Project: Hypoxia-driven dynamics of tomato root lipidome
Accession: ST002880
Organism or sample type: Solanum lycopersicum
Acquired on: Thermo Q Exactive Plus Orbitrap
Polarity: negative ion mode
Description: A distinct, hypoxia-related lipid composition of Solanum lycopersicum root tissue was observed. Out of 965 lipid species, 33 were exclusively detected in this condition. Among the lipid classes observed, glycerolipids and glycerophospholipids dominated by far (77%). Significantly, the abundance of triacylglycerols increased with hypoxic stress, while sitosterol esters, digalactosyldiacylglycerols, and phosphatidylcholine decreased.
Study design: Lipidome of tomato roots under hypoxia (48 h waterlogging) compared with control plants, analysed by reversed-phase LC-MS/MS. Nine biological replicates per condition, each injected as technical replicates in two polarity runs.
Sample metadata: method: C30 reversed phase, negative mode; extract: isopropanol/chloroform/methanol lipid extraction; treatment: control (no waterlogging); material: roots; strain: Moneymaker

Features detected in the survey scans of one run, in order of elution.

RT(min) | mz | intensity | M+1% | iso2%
24.05 | 160.8915 | 7.0e4 | - | -
24.05 | 287.8660 | 6.8e4 | - | -
24.05 | 317.0057 | 6.6e4 | - | -
24.05 | 228.9053 | 1.8e5 | - | -
24.05 | 221.8783 | 1.2e5 | - | -
24.05 | 336.8555 | 1.1e5 | 13 | 50
24.05 | 290.8656 | 1.0e5 | - | -
24.05 | 284.8670 | 6.4e4 | - | -
24.06 | 112.9802 | 2.1e5 | - | -
24.06 | 333.8558 | 7.8e4 | - | -
24.06 | 102.9305 | 5.4e4 | - | -
24.07 | 133.9223 | 2.7e5 | - | -
24.07 | 216.8790 | 1.8e5 | - | -
24.07 | 200.8581 | 1.5e5 | - | -
24.07 | 190.8875 | 1.1e5 | - | -
24.07 | 280.8983 | 9.0e4 | - | -
24.07 | 288.8648 | 6.9e4 | - | -
24.07 | 299.9190 | 6.1e4 | - | -
24.08 | 258.9007 | 3.8e5 | - | -
24.08 | 220.8769 | 2.1e5 | - | -
24.08 | 112.9454 | 1.9e5 | - | -
24.08 | 130.9277 | 1.3e5 | - | -
24.08 | 224.8798 | 1.3e5 | - | -
24.08 | 131.9143 | 1.2e5 | - | -
24.08 | 147.9200 | 8.8e4 | - | -
24.08 | 134.9205 | 7.5e4 | - | -
24.08 | 214.9087 | 7.3e4 | - | -
24.08 | 257.9084 | 6.6e4 | - | -
24.09 | 149.9357 | 4.4e5 | - | -
24.09 | 113.9248 | 3.5e5 | - | -
24.09 | 118.9228 | 3.4e5 | - | -
24.09 | 222.8777 | 3.2e5 | - | -
24.09 | 142.9278 | 2.9e5 | - | -
24.09 | 160.9727 | 2.6e5 | - | -
24.09 | 213.9101 | 2.3e5 | - | -
24.09 | 114.9327 | 2.3e5 | - | -
24.09 | 100.9245 | 1.8e5 | 11 | 12
24.09 | 218.8774 | 1.2e5 | - | -
24.09 | 162.8923 | 1.0e5 | - | -
24.09 | 118.9351 | 7.7e4 | - | -
24.09 | 156.8937 | 6.7e4 | - | -
24.10 | 145.9300 | 1.2e5 | - | -
24.10 | 871.6664 | 5.5e4 | - | -
24.13 | 189.9203 | 2.8e5 | - | -
24.13 | 219.8781 | 2.1e5 | - | -
24.13 | 294.9502 | 1.3e5 | - | -
24.13 | 210.9158 | 1.2e5 | - | -
24.13 | 259.9005 | 9.0e4 | - | -
24.13 | 146.9265 | 8.5e4 | - | -
24.13 | 335.8560 | 6.8e4 | - | -
24.13 | 319.8727 | 5.5e4 | - | -
24.15 | 156.9799 | 4.1e5 | - | -
24.15 | 113.9248 | 3.5e5 | - | -
24.15 | 133.9223 | 2.8e5 | 14 | -
24.15 | 159.9778 | 2.6e5 | - | -
24.15 | 101.9323 | 2.1e5 | 6 | -
24.15 | 113.0236 | 1.5e5 | - | -
24.15 | 130.9277 | 1.3e5 | - | -
24.15 | 927.7291 | 6.8e4 | 65 | 23
24.15 | 187.8879 | 6.5e4 | - | -
24.15 | 117.9236 | 6.0e4 | - | -
24.15 | 101.9226 | 5.9e4 | - | -
24.16 | 134.8933 | 4.0e5 | - | -
24.16 | 160.9173 | 2.5e5 | - | -
24.16 | 117.9177 | 2.1e5 | - | -
24.16 | 176.9123 | 6.6e4 | - | -
24.16 | 236.9299 | 5.7e4 | - | -
24.18 | 433.3686 | 2.4e5 | 35 | 6
24.18 | 118.9255 | 1.4e5 | - | -
24.18 | 184.8889 | 5.9e4 | - | -
24.19 | 188.8870 | 6.4e4 | - | -
24.19 | 334.8546 | 8.7e4 | - | -
24.19 | 135.8935 | 5.5e4 | - | -
24.20 | 639.5722 | 9.2e4 | 55 | -
24.21 | 136.8904 | 1.2e5 | - | -
24.23 | 134.8935 | 3.8e5 | - | -
24.23 | 212.8490 | 7.9e4 | - | -
24.26 | 112.9456 | 1.8e5 | - | -
24.26 | 210.8483 | 5.8e4 | - | -
24.27 | 683.5983 | 2.0e5 | 49 | 13
24.30 | 752.6773 | 8.9e4 | 56 | 15
24.34 | 113.0229 | 1.3e5 | - | -
24.34 | 112.9444 | 8.1e4 | - | -
24.35 | 874.6860 | 3.9e5 | 33 | 8
24.41 | 146.9223 | 1.5e5 | - | -
24.42 | 859.6669 | 3.3e5 | 53 | 23
24.43 | 113.0228 | 1.7e5 | - | -
24.43 | 112.9802 | 1.4e5 | - | -
24.47 | 149.9357 | 4.2e5 | - | -
24.47 | 663.5723 | 1.1e5 | 47 | -
24.49 | 117.9349 | 4.4e5 | - | -
24.51 | 112.9800 | 2.2e5 | - | -
24.51 | 112.9451 | 2.0e5 | - | -
24.54 | 156.9799 | 3.8e5 | - | -
24.54 | 113.9248 | 3.0e5 | - | -
24.54 | 114.9327 | 2.0e5 | - | -
24.54 | 101.9323 | 1.8e5 | - | -
24.54 | 130.9277 | 1.1e5 | - | -
24.54 | 158.9897 | 1.1e5 | - | -
24.54 | 639.5721 | 1.1e5 | 46 | -
24.54 | 740.6781 | 8.8e4 | 68 | -
24.54 | 330.8569 | 7.7e4 | - | -
24.56 | 174.9552 | 2.7e5 | - | -
24.56 | 142.9278 | 2.3e5 | - | -
24.56 | 112.9803 | 1.8e5 | - | -
24.56 | 112.9461 | 1.8e5 | - | -
24.56 | 200.8581 | 1.6e5 | - | -
24.56 | 145.9300 | 1.0e5 | - | -
24.56 | 188.8870 | 5.9e4 | - | -
24.58 | 113.0234 | 2.1e5 | - | -
24.60 | 133.9223 | 2.4e5 | - | -
24.61 | 149.9357 | 4.4e5 | - | -
24.61 | 313.0786 | 9.5e4 | - | -
24.61 | 165.0399 | 5.8e4 | - | -
24.61 | 239.0594 | 9.7e4 | - | -
24.62 | 113.0221 | 1.8e5 | - | -
24.63 | 112.9460 | 1.6e5 | - | -
24.64 | 112.9801 | 2.1e5 | - | -
24.64 | 147.9200 | 9.7e4 | - | -
24.64 | 127.0387 | 6.1e4 | - | -
24.64 | 973.7474 | 5.5e4 | 76 | -
24.67 | 210.8483 | 9.0e4 | - | -
24.67 | 842.6644 | 7.6e4 | 59 | -
24.67 | 206.8501 | 6.3e4 | - | -
24.73 | 112.9449 | 2.2e5 | - | -
24.73 | 299.9190 | 6.0e4 | - | -
24.75 | 118.9228 | 2.8e5 | - | -
24.77 | 113.9248 | 2.8e5 | - | -
24.77 | 100.9245 | 1.5e5 | 8 | 29
24.77 | 214.9087 | 6.4e4 | - | -
24.78 | 258.9007 | 4.2e5 | - | -
24.78 | 117.9177 | 1.8e5 | - | -
24.78 | 259.9006 | 9.0e4 | - | -
24.78 | 148.9177 | 7.9e4 | - | -
24.79 | 112.9800 | 2.2e5 | - | -
24.79 | 189.9203 | 1.9e5 | - | -
24.79 | 210.9158 | 1.2e5 | - | -
24.79 | 160.8915 | 7.3e4 | - | -
24.79 | 100.9447 | 6.5e4 | - | -
24.81 | 134.9205 | 6.8e4 | - | -
24.84 | 228.9053 | 1.8e5 | - | -
24.84 | 899.6981 | 6.0e4 | 46 | 27
24.85 | 146.9221 | 1.4e5 | - | -
24.86 | 885.6826 | 3.6e5 | 59 | 20
24.87 | 873.6826 | 1.1e5 | 60 | 30
24.87 | 113.0218 | 1.1e5 | - | -
24.88 | 113.0240 | 1.2e5 | - | -
24.90 | 112.9802 | 2.0e5 | - | -
24.90 | 294.9502 | 1.7e5 | 11 | -
24.92 | 112.9452 | 1.9e5 | - | -
24.94 | 284.8670 | 5.9e4 | - | -
24.95 | 271.0160 | 3.2e5 | 7 | -
24.95 | 213.9101 | 2.2e5 | 14 | -
24.95 | 197.9624 | 2.1e5 | - | -
24.95 | 280.8982 | 1.1e5 | - | -
24.95 | 317.0058 | 8.4e4 | - | -
24.95 | 319.8726 | 6.6e4 | - | -
24.95 | 342.8548 | 5.8e4 | - | -
24.96 | 117.9349 | 4.7e5 | - | -
24.96 | 113.0230 | 2.4e5 | - | -
24.96 | 112.9804 | 2.2e5 | - | -
24.96 | 336.8556 | 1.5e5 | 12 | 40
24.96 | 180.9722 | 1.1e5 | - | -
24.96 | 334.8547 | 1.0e5 | - | -
24.96 | 333.8558 | 1.0e5 | - | -
24.96 | 330.8568 | 7.9e4 | - | -
24.96 | 754.6929 | 7.5e4 | - | -
24.96 | 287.8660 | 6.8e4 | - | -
24.96 | 288.8648 | 6.8e4 | - | -
24.96 | 335.8559 | 6.3e4 | - | -
24.96 | 176.9123 | 6.2e4 | - | -
24.96 | 332.8551 | 5.5e4 | - | -
24.99 | 214.8509 | 5.7e4 | - | -
25.01 | 113.0239 | 1.3e5 | - | -
25.03 | 722.4713 | 7.1e4 | 105 | -
25.06 | 112.9459 | 1.6e5 | - | -
25.07 | 113.0240 | 1.1e5 | - | -
25.09 | 112.9802 | 1.8e5 | - | -
25.09 | 359.0840 | 6.6e4 | 27 | 13
25.10 | 239.0593 | 2.3e5 | - | -
25.10 | 313.0786 | 1.5e5 | - | -
25.10 | 165.0398 | 1.2e5 | - | -
25.10 | 223.0278 | 6.9e4 | - | -
25.10 | 127.0386 | 5.5e4 | - | -
25.11 | 285.0652 | 5.9e4 | - | -
25.12 | 112.9446 | 1.4e5 | - | -
25.17 | 127.0386 | 5.7e4 | - | -
25.18 | 899.6981 | 2.5e5 | 60 | 20
25.18 | 188.8869 | 9.5e4 | - | -
25.18 | 184.8889 | 7.9e4 | - | -
25.19 | 220.8769 | 3.1e5 | - | -
25.19 | 219.8781 | 2.9e5 | - | -
25.19 | 216.8790 | 2.6e5 | - | -
25.19 | 197.9624 | 2.3e5 | - | -
25.19 | 224.8798 | 1.9e5 | - | -
25.19 | 221.8782 | 1.7e5 | - | -
25.19 | 218.8773 | 1.7e5 | - | -
25.19 | 146.9223 | 1.4e5 | - | -
25.19 | 187.8879 | 8.9e4 | - | -
25.19 | 159.8928 | 7.9e4 | - | -
